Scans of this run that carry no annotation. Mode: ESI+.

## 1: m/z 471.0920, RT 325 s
<pre>
390.133 [37]
383.110 [36]
372.169 [35]
372.108 [49]
370.274 [142]
296.231 [160]
295.227 [1000]
278.217 [33]
278.072 [58]
277.217 [349]
277.068 [548]
265.114 [39]
259.210 [47]
256.152 [33]
235.093 [43]
229.086 [34]
215.052 [34]
207.064 [48]
179.146 [46]
177.107 [55]
177.096 [60]
171.101 [49]
160.075 [35]
151.115 [40]
149.028 [42]
149.020 [33]
133.088 [56]
129.050 [118]
102.067 [54]
89.064 [47]
</pre>

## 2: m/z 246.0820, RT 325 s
<pre>
228.102 [121]
211.075 [83]
178.093 [20]
172.087 [33]
168.088 [32]
167.086 [316]
166.088 [24]
166.079 [25]
165.139 [930]
165.069 [64]
160.038 [22]
157.067 [20]
152.065 [88]
135.046 [104]
129.072 [105]
128.061 [33]
117.069 [29]
107.052 [25]
91.055 [21]
83.060 [1000]
</pre>

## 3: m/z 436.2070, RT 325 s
<pre>
266.113 [108]
265.107 [1000]
208.072 [32]
207.065 [461]
189.055 [84]
149.023 [191]
</pre>

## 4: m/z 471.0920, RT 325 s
<pre>
389.167 [45]
383.114 [88]
370.270 [69]
296.230 [131]
295.227 [1000]
278.077 [68]
277.215 [285]
277.069 [715]
259.206 [42]
256.156 [50]
235.092 [43]
207.066 [66]
177.100 [53]
151.113 [87]
149.024 [52]
133.085 [72]
129.057 [34]
129.051 [99]
124.081 [36]
102.067 [80]
89.061 [68]
</pre>

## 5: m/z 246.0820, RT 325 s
<pre>
167.093 [23]
167.085 [77]
165.139 [821]
165.074 [29]
129.077 [23]
129.069 [21]
83.088 [21]
83.061 [1000]
</pre>

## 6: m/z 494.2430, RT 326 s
<pre>
265.109 [1000]
207.068 [608]
149.024 [302]
</pre>

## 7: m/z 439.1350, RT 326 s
<pre>
277.074 [44]
266.110 [23]
265.107 [132]
247.166 [24]
247.099 [57]
215.103 [34]
215.092 [38]
208.070 [85]
207.066 [641]
190.057 [66]
189.056 [472]
158.056 [64]
157.050 [958]
150.030 [102]
149.024 [1000]
144.065 [46]
139.039 [26]
129.062 [21]
121.031 [31]
114.090 [35]
111.046 [20]
99.008 [524]
71.093 [20]
</pre>

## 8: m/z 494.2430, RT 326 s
<pre>
266.115 [203]
265.106 [1000]
215.055 [73]
207.068 [543]
149.024 [182]
</pre>

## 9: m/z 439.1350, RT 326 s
<pre>
358.171 [21]
277.073 [31]
266.110 [56]
265.121 [47]
265.106 [172]
247.097 [103]
215.092 [74]
210.119 [37]
208.072 [53]
207.066 [819]
190.056 [31]
189.054 [409]
175.042 [26]
158.054 [44]
157.050 [982]
150.026 [45]
149.024 [1000]
144.065 [30]
129.053 [34]
114.092 [33]
112.114 [22]
100.116 [29]
100.012 [26]
99.009 [467]
87.044 [23]
</pre>

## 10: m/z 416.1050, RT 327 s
<pre>
399.227 [54]
380.210 [51]
372.292 [41]
358.089 [60]
336.214 [46]
335.151 [78]
335.107 [41]
334.193 [49]
334.116 [156]
316.192 [43]
316.100 [62]
287.090 [55]
275.096 [43]
266.110 [111]
265.109 [1000]
264.106 [52]
255.073 [81]
243.118 [46]
242.145 [41]
227.079 [66]
227.069 [44]
208.073 [71]
208.064 [44]
207.065 [621]
196.172 [43]
190.098 [50]
189.056 [102]
161.098 [48]
157.058 [55]
149.030 [114]
149.021 [99]
114.091 [107]
112.112 [43]
111.049 [51]
100.111 [52]
95.089 [50]
</pre>

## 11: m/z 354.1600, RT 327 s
<pre>
337.191 [119]
336.261 [74]
312.209 [79]
308.211 [70]
299.075 [67]
273.163 [65]
273.134 [90]
273.121 [141]
272.158 [69]
272.140 [196]
272.125 [137]
255.106 [74]
255.086 [1000]
254.119 [76]
238.115 [117]
237.126 [70]
229.079 [66]
228.122 [71]
227.067 [70]
220.094 [74]
205.034 [65]
198.147 [67]
186.113 [74]
184.108 [129]
183.102 [442]
174.129 [100]
159.126 [99]
155.103 [97]
149.021 [105]
137.097 [86]
128.074 [71]
114.091 [101]
112.110 [70]
105.034 [147]
98.097 [72]
95.086 [130]
</pre>

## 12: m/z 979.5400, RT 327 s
<pre>
979.529 [1000]
360.745 [6]
</pre>

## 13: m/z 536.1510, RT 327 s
<pre>
519.371 [26]
519.279 [27]
519.230 [23]
518.299 [43]
518.238 [29]
518.198 [25]
492.252 [26]
479.269 [26]
479.157 [85]
460.117 [22]
455.136 [21]
425.106 [26]
389.168 [29]
372.097 [47]
363.125 [27]
362.128 [74]
362.114 [23]
312.084 [37]
272.092 [26]
272.069 [22]
266.114 [110]
265.108 [1000]
229.054 [21]
217.101 [28]
212.106 [37]
211.140 [22]
207.067 [301]
190.105 [22]
189.068 [29]
189.055 [48]
157.053 [24]
149.031 [83]
149.022 [68]
138.100 [24]
98.072 [30]
89.067 [22]
</pre>

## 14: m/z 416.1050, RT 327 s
<pre>
399.228 [52]
398.267 [60]
388.302 [42]
372.261 [72]
358.165 [44]
358.090 [119]
335.166 [74]
335.152 [53]
334.180 [43]
334.138 [59]
334.108 [161]
317.188 [50]
316.102 [45]
301.132 [74]
301.113 [55]
291.182 [43]
282.138 [50]
273.091 [64]
265.133 [60]
265.108 [1000]
255.061 [53]
242.151 [53]
229.061 [79]
229.045 [74]
210.148 [84]
207.066 [434]
189.055 [156]
178.081 [53]
155.090 [52]
152.034 [79]
149.029 [61]
149.023 [84]
149.016 [53]
121.029 [52]
114.092 [51]
112.108 [50]
</pre>

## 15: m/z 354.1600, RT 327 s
<pre>
337.163 [223]
337.080 [221]
336.249 [202]
308.251 [199]
308.128 [240]
273.128 [614]
272.142 [246]
272.115 [264]
267.090 [188]
265.079 [185]
259.708 [314]
256.090 [262]
255.096 [1000]
255.079 [755]
254.116 [244]
241.095 [200]
226.145 [202]
208.099 [223]
205.155 [185]
196.103 [199]
191.045 [394]
189.120 [272]
183.106 [607]
183.092 [199]
175.154 [202]
175.084 [181]
174.126 [248]
171.122 [216]
167.056 [216]
157.088 [283]
149.026 [196]
149.020 [192]
147.092 [255]
131.088 [227]
112.113 [537]
109.103 [436]
</pre>

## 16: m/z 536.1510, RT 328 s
<pre>
519.303 [33]
518.331 [43]
518.250 [43]
500.230 [51]
480.160 [39]
479.157 [80]
455.185 [37]
454.166 [34]
454.154 [39]
437.250 [35]
436.142 [33]
433.218 [37]
410.284 [35]
374.166 [40]
362.123 [115]
344.171 [61]
339.303 [39]
324.777 [94]
305.143 [43]
274.132 [53]
272.073 [47]
266.121 [73]
266.109 [54]
265.108 [1000]
262.105 [39]
220.147 [41]
208.071 [84]
207.066 [587]
190.060 [42]
175.039 [49]
173.138 [42]
157.054 [41]
149.026 [186]
112.113 [39]
98.029 [35]
93.081 [33]
</pre>

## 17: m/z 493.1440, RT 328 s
<pre>
476.277 [134]
475.288 [99]
412.176 [111]
411.198 [103]
365.123 [175]
329.085 [171]
283.055 [113]
266.116 [113]
265.108 [1000]
207.066 [748]
157.051 [98]
149.025 [489]
100.113 [401]
</pre>

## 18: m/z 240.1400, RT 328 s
<pre>
226.164 [91]
226.100 [302]
225.154 [883]
224.143 [457]
211.136 [174]
211.077 [428]
210.127 [1000]
208.104 [135]
208.089 [117]
198.107 [95]
194.094 [94]
185.124 [215]
184.115 [439]
183.080 [274]
172.091 [242]
171.086 [192]
171.076 [160]
165.071 [251]
159.098 [207]
159.089 [497]
158.073 [88]
157.068 [90]
155.087 [87]
153.070 [86]
152.064 [108]
147.082 [462]
147.050 [179]
147.041 [180]
143.086 [118]
129.067 [90]
119.049 [341]
117.071 [155]
115.054 [226]
107.049 [312]
103.055 [115]
91.055 [468]
</pre>

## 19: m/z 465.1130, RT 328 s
<pre>
448.265 [24]
448.236 [21]
407.105 [37]
384.153 [21]
383.177 [22]
361.102 [47]
361.085 [48]
265.101 [25]
252.095 [69]
251.093 [1000]
215.052 [42]
215.034 [20]
193.050 [188]
155.132 [23]
149.024 [98]
</pre>

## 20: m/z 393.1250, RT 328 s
<pre>
376.274 [38]
376.246 [31]
375.268 [31]
375.232 [35]
334.188 [56]
333.266 [31]
318.100 [963]
312.174 [33]
312.125 [60]
312.113 [34]
303.150 [32]
302.188 [32]
289.108 [269]
289.092 [52]
277.196 [35]
277.148 [154]
273.104 [97]
273.091 [61]
265.114 [32]
260.054 [144]
247.127 [36]
236.092 [41]
230.090 [32]
215.057 [143]
207.070 [271]
207.061 [103]
203.164 [57]
201.100 [35]
191.068 [39]
189.056 [306]
175.119 [32]
170.133 [45]
154.088 [31]
149.023 [1000]
121.033 [34]
113.061 [31]
</pre>

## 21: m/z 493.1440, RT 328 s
<pre>
477.192 [118]
476.314 [152]
476.263 [145]
435.252 [119]
376.147 [149]
365.142 [164]
335.106 [117]
318.097 [159]
277.078 [196]
270.183 [162]
265.109 [921]
237.124 [118]
207.067 [1000]
189.057 [196]
170.110 [180]
149.024 [588]
131.055 [178]
114.091 [159]
100.114 [547]
</pre>

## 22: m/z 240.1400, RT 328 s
<pre>
226.110 [119]
226.096 [298]
225.153 [801]
224.146 [644]
211.133 [176]
211.077 [662]
210.129 [1000]
208.086 [301]
198.103 [160]
185.099 [154]
184.112 [266]
183.080 [422]
182.076 [114]
180.092 [123]
179.085 [111]
172.093 [123]
172.086 [181]
171.080 [553]
169.067 [114]
165.080 [134]
165.069 [302]
159.092 [671]
157.065 [136]
155.087 [131]
147.081 [613]
147.045 [478]
143.085 [232]
129.069 [169]
128.063 [234]
119.087 [535]
119.049 [436]
115.053 [118]
107.049 [243]
105.071 [122]
103.058 [121]
91.055 [672]
</pre>

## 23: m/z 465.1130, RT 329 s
<pre>
420.289 [22]
409.139 [26]
407.091 [24]
405.200 [28]
384.184 [42]
384.142 [26]
383.161 [35]
376.101 [25]
366.134 [31]
361.096 [59]
278.196 [25]
265.111 [20]
255.221 [28]
252.120 [24]
252.106 [33]
252.093 [35]
251.093 [1000]
229.083 [37]
229.068 [21]
215.031 [32]
213.087 [22]
207.068 [47]
196.173 [23]
194.053 [26]
193.054 [253]
193.044 [92]
189.084 [26]
167.046 [21]
149.024 [43]
136.064 [20]
114.092 [20]
114.058 [22]
112.114 [26]
</pre>

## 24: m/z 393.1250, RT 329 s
<pre>
376.252 [25]
375.207 [29]
375.150 [34]
353.138 [26]
333.271 [25]
318.097 [849]
312.134 [67]
312.120 [42]
311.141 [66]
311.117 [32]
293.175 [24]
289.104 [179]
278.149 [59]
277.141 [49]
276.087 [28]
273.099 [145]
265.111 [87]
260.055 [69]
249.023 [31]
245.150 [41]
238.109 [36]
220.070 [47]
218.049 [30]
215.056 [62]
207.066 [417]
195.095 [27]
193.058 [76]
191.071 [60]
189.055 [235]
170.129 [59]
170.084 [33]
149.025 [1000]
143.056 [54]
133.026 [41]
110.024 [44]
105.032 [28]
</pre>

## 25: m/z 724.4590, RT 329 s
<pre>
724.465 [37]
709.438 [21]
708.446 [230]
707.443 [1000]
689.432 [25]
415.253 [23]
371.226 [36]
327.200 [45]
319.212 [23]
309.197 [53]
283.173 [23]
275.185 [41]
265.164 [38]
231.161 [34]
221.138 [88]
219.122 [21]
187.139 [26]
177.114 [199]
134.089 [21]
133.087 [509]
113.096 [26]
99.086 [23]
99.079 [42]
89.061 [149]
</pre>

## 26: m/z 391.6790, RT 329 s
<pre>
320.187 [97]
320.172 [229]
310.103 [90]
305.170 [245]
305.155 [298]
292.095 [98]
289.105 [209]
276.178 [91]
255.179 [87]
254.187 [115]
231.111 [99]
202.108 [96]
201.100 [1000]
175.122 [402]
165.067 [86]
165.057 [316]
160.108 [84]
159.097 [209]
158.097 [137]
158.087 [113]
149.025 [109]
146.060 [564]
136.078 [303]
135.077 [94]
135.065 [153]
130.097 [140]
123.046 [127]
118.066 [124]
114.092 [145]
112.092 [112]
102.054 [742]
93.069 [87]
84.049 [225]
84.043 [290]
70.070 [87]
70.064 [132]
</pre>

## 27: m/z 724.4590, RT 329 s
<pre>
708.447 [421]
707.443 [1000]
689.459 [26]
689.433 [43]
663.409 [31]
637.266 [25]
619.392 [41]
407.283 [27]
371.241 [30]
371.226 [22]
363.243 [33]
327.201 [85]
309.191 [50]
283.189 [21]
283.172 [68]
275.197 [21]
265.163 [68]
265.110 [28]
221.139 [59]
207.073 [34]
203.080 [27]
187.132 [46]
177.113 [282]
175.099 [25]
143.109 [59]
134.097 [21]
134.087 [29]
133.086 [381]
117.097 [31]
113.095 [57]
99.079 [30]
89.060 [211]
87.043 [29]
</pre>

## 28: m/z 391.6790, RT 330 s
<pre>
321.176 [96]
320.186 [90]
320.172 [329]
310.112 [138]
309.166 [84]
305.169 [245]
305.155 [182]
286.123 [90]
276.180 [113]
273.100 [125]
257.092 [111]
254.181 [94]
215.054 [90]
201.099 [1000]
175.119 [411]
165.057 [265]
159.098 [117]
158.092 [278]
146.061 [694]
136.082 [173]
136.072 [111]
135.121 [128]
135.067 [163]
123.047 [114]
120.081 [91]
119.051 [113]
118.064 [142]
114.054 [91]
112.089 [180]
102.056 [731]
93.069 [133]
91.057 [139]
87.081 [125]
84.050 [112]
84.045 [532]
70.068 [134]
</pre>

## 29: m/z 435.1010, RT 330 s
<pre>
288.110 [24]
287.110 [488]
269.098 [35]
266.108 [40]
265.108 [104]
230.072 [55]
229.069 [1000]
207.067 [118]
149.023 [136]
</pre>

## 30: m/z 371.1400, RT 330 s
<pre>
353.166 [129]
353.134 [144]
293.211 [109]
290.121 [934]
289.146 [129]
289.119 [142]
272.141 [154]
271.103 [212]
268.148 [110]
249.059 [181]
216.057 [122]
215.054 [1000]
211.140 [111]
207.068 [127]
198.112 [109]
193.128 [132]
187.037 [131]
175.151 [198]
157.048 [244]
156.065 [135]
155.106 [135]
149.027 [98]
140.046 [113]
139.111 [248]
139.053 [157]
137.101 [141]
133.107 [128]
121.102 [209]
114.067 [95]
113.064 [109]
109.102 [140]
103.057 [124]
99.009 [180]
99.004 [153]
95.088 [102]
83.085 [201]
</pre>

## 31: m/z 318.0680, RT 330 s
<pre>
301.236 [46]
301.226 [148]
301.139 [40]
301.126 [35]
301.069 [45]
271.209 [46]
257.209 [35]
255.113 [36]
242.090 [34]
237.181 [42]
237.164 [180]
236.998 [54]
236.174 [103]
236.163 [510]
225.845 [46]
219.154 [273]
218.154 [1000]
218.081 [40]
218.056 [43]
217.060 [45]
201.119 [37]
192.135 [62]
191.151 [70]
191.114 [38]
190.161 [118]
184.077 [32]
160.043 [44]
160.035 [51]
157.047 [30]
149.023 [64]
147.121 [30]
147.043 [39]
136.113 [50]
135.075 [32]
117.067 [43]
114.094 [90]
</pre>

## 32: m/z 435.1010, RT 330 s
<pre>
288.122 [38]
287.110 [518]
269.095 [26]
266.112 [59]
265.108 [101]
230.073 [57]
229.068 [1000]
208.067 [34]
207.067 [168]
171.064 [22]
149.024 [184]
113.022 [20]
</pre>

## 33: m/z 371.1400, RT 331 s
<pre>
354.229 [106]
354.213 [134]
328.228 [95]
326.273 [93]
309.208 [90]
308.119 [93]
290.128 [745]
290.115 [1000]
289.161 [99]
289.146 [187]
289.120 [90]
273.096 [137]
255.156 [109]
254.179 [195]
249.060 [145]
215.102 [122]
215.060 [370]
215.048 [353]
211.132 [153]
207.075 [105]
193.126 [130]
190.056 [93]
187.039 [162]
175.112 [109]
169.161 [149]
157.050 [369]
149.026 [189]
147.084 [110]
139.111 [111]
137.102 [95]
135.079 [243]
114.093 [230]
111.047 [109]
109.105 [146]
105.078 [139]
99.008 [203]
</pre>

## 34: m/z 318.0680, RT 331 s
<pre>
303.112 [84]
302.168 [57]
301.225 [128]
301.060 [132]
300.227 [60]
300.178 [59]
300.120 [65]
274.167 [77]
272.254 [64]
237.164 [172]
236.166 [854]
236.135 [62]
234.144 [69]
231.101 [66]
219.166 [130]
219.153 [408]
219.141 [95]
218.166 [219]
218.155 [1000]
213.198 [96]
201.138 [61]
190.168 [260]
190.157 [97]
190.059 [121]
183.120 [85]
170.027 [57]
164.134 [59]
160.076 [77]
160.037 [116]
149.026 [119]
137.083 [56]
135.082 [122]
132.082 [57]
114.096 [153]
110.061 [63]
107.049 [71]
</pre>

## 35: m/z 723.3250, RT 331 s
<pre>
723.327 [177]
707.442 [196]
706.332 [87]
705.325 [188]
592.288 [42]
591.282 [147]
574.275 [60]
573.271 [173]
563.288 [86]
545.272 [57]
498.197 [102]
429.220 [44]
428.217 [247]
410.207 [215]
379.125 [63]
371.196 [88]
367.147 [36]
366.145 [343]
353.189 [73]
353.150 [100]
327.211 [64]
321.122 [103]
296.125 [229]
293.130 [54]
226.143 [43]
221.096 [38]
221.087 [44]
208.134 [121]
203.082 [1000]
180.144 [36]
177.115 [59]
146.060 [209]
136.077 [52]
133.087 [156]
133.062 [368]
120.082 [60]
</pre>

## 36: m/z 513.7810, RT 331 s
<pre>
507.273 [110]
496.203 [90]
432.155 [103]
432.140 [240]
401.184 [104]
266.116 [170]
266.103 [125]
265.175 [81]
265.109 [955]
208.069 [181]
207.079 [289]
207.064 [675]
189.056 [108]
188.103 [211]
177.113 [633]
166.090 [252]
149.024 [112]
144.082 [283]
144.076 [1000]
133.086 [895]
131.067 [90]
89.060 [749]
</pre>

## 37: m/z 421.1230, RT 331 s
<pre>
403.264 [24]
335.116 [79]
278.075 [71]
277.070 [534]
265.107 [47]
254.211 [63]
248.101 [33]
247.097 [223]
215.093 [60]
208.070 [88]
207.066 [666]
191.068 [60]
190.059 [70]
189.055 [674]
175.037 [23]
172.139 [27]
157.050 [89]
150.026 [30]
149.023 [1000]
133.028 [64]
121.027 [31]
87.046 [39]
</pre>

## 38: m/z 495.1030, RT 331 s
<pre>
478.283 [227]
478.207 [161]
477.287 [141]
477.192 [133]
420.072 [193]
393.214 [120]
386.976 [155]
365.144 [121]
352.138 [121]
330.166 [117]
317.037 [152]
299.210 [149]
273.099 [129]
271.189 [286]
270.180 [201]
266.214 [137]
266.115 [160]
265.110 [344]
263.022 [261]
245.132 [128]
245.025 [137]
232.108 [120]
210.150 [201]
207.067 [1000]
189.059 [144]
149.023 [601]
133.094 [125]
133.087 [278]
128.037 [115]
124.079 [136]
113.068 [155]
112.110 [134]
102.070 [209]
89.069 [169]
89.057 [128]
80.054 [118]
</pre>

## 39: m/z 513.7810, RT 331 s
<pre>
513.774 [881]
488.692 [77]
441.829 [123]
433.145 [107]
432.146 [387]
266.109 [99]
265.118 [266]
265.106 [524]
221.156 [79]
221.141 [149]
208.067 [75]
207.068 [622]
189.055 [82]
188.102 [74]
178.114 [73]
177.122 [204]
177.110 [440]
166.098 [89]
166.087 [328]
157.050 [142]
149.025 [223]
144.078 [804]
135.079 [81]
133.085 [1000]
89.060 [687]
</pre>

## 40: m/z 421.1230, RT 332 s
<pre>
340.155 [32]
339.145 [26]
335.114 [78]
278.078 [86]
277.071 [620]
265.111 [56]
254.210 [42]
248.107 [33]
247.098 [307]
215.092 [44]
208.067 [45]
207.066 [554]
191.080 [42]
191.069 [82]
190.057 [48]
189.055 [756]
157.051 [45]
150.034 [20]
150.026 [70]
149.023 [1000]
133.029 [94]
127.039 [30]
121.029 [25]
87.044 [38]
</pre>

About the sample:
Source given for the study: cover crops
Study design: Root exudates of about 19 cover crop species were profiled by untapped LC-MS/MS in data-dependent acquisition mode. Each species has about three replicates, alongside pooled QC and blank samples. The design supports comparing exudate profiles between species.
Preparation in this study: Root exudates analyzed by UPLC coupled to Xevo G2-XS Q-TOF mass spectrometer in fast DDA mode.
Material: root exudate
Title: CoverCrop RootExudates LCMS/MS DDA
